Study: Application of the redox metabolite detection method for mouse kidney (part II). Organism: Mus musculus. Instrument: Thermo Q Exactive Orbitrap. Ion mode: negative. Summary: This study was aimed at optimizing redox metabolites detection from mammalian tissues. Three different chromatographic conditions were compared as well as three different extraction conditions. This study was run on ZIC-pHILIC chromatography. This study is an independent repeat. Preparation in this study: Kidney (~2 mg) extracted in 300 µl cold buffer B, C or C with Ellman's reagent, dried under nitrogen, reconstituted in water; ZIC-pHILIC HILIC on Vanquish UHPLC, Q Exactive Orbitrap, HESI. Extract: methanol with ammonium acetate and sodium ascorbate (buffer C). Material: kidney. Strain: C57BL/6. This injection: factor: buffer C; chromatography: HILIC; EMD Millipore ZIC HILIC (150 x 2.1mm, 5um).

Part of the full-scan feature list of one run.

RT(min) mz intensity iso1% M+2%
4.04 341.099 8.5e4 - -
4.04 274.011 8.1e4 - -
4.04 197.118 7.9e4 - -
4.04 232.119 7.6e4 - -
4.04 372.971 7.6e4 - -
4.04 202.018 7.4e4 - -
4.04 218.013 7.3e4 - -
4.04 166.023 7.3e4 - -
4.04 160.062 6.4e4 - -
4.06 379.076 9.4e4 33 -
4.06 187.109 4.4e5 14 -
4.06 143.046 2.6e5 - -
4.06 211.016 2.3e5 - -
4.06 151.013 1.7e5 - -
4.06 363.000 7.9e4 - -
4.06 210.024 7.6e4 - -
4.06 323.089 6.8e4 - -
4.09 177.040 2.0e5 - -
4.09 363.051 1.7e5 - -
4.09 404.095 1.6e5 - -
4.09 116.934 1.1e5 - -
4.09 325.108 1.1e5 - -
4.09 279.099 1.0e5 - -
4.09 192.038 9.1e4 - -
4.09 182.964 8.4e4 - -
4.09 158.082 8.3e4 - -
4.09 125.900 6.8e4 - -
4.09 252.029 6.2e4 - -
4.11 115.076 6.3e5 - -
4.11 121.030 6.2e5 9 -
4.11 273.016 8.4e4 - -
4.13 232.925 8.4e4 - -
4.14 87.009 5.8e5 - -
4.14 266.089 1.1e5 - -
4.14 127.040 7.2e4 - -
4.14 133.016 6.5e4 - -
4.16 134.008 1.1e5 - -
4.19 273.073 3.1e5 - -
4.19 111.056 1.2e5 - -
4.19 843.565 7.0e4 82 -
4.19 516.096 6.3e4 - -
4.21 370.057 2.0e5 - -
4.21 281.099 1.6e5 5 -
4.21 209.032 1.1e5 - -
4.21 214.109 6.2e4 - -
4.21 615.131 6.1e4 - -
4.24 130.051 5.0e5 - -
4.24 215.104 2.6e5 - -
4.24 499.088 1.3e5 - -
4.24 284.061 1.2e5 - -
4.24 498.076 1.1e5 - -
4.24 165.056 1.0e5 - -
4.24 380.019 8.7e4 - -
4.24 337.985 8.6e4 - -
4.24 125.900 8.2e4 - -
4.26 139.051 1.7e5 - -
4.26 309.066 1.4e5 - -
4.26 240.085 9.0e4 - -
4.26 190.008 8.1e4 - -
4.28 311.032 1.0e5 - -
4.29 309.056 3.0e5 - -
4.29 183.041 2.7e5 - -
4.29 243.062 1.4e5 - -
4.29 182.994 8.1e4 - -
4.29 329.043 7.8e4 - -
4.29 90.028 7.2e4 - -
4.29 217.029 6.6e4 - -
4.31 497.072 5.9e5 - -
4.31 289.050 4.0e5 13 7
4.31 379.016 4.5e5 - -
4.31 110.976 2.1e5 - -
4.31 227.129 1.5e5 - -
4.31 210.986 1.2e5 - -
4.31 529.098 1.1e5 25 -
4.31 202.072 9.2e4 - -
4.31 338.089 8.3e4 - -
4.31 381.032 7.2e4 - -
4.34 71.014 6.4e5 - -
4.34 207.087 3.0e5 - -
4.34 96.985 1.3e5 - -
4.34 160.007 7.7e4 - -
4.34 143.035 6.4e4 - -
4.34 157.051 6.3e4 - -
4.34 224.060 6.3e4 - -
4.36 161.009 5.7e5 - -
4.36 221.030 5.4e5 - -
4.36 73.029 5.3e5 - -
4.36 255.099 2.7e5 - -
4.36 149.046 1.4e5 - -
4.36 293.997 1.0e5 - -
4.36 358.199 6.2e4 - -
4.39 179.989 7.9e4 - -
4.39 382.551 6.4e4 37 -
4.41 477.052 2.1e5 19 -
4.41 133.051 8.7e4 - -
4.41 225.186 7.1e4 - -
4.41 88.040 6.7e4 - -
4.44 294.029 7.9e4 - -
4.44 149.995 7.2e4 - -
4.44 337.151 6.6e4 - -
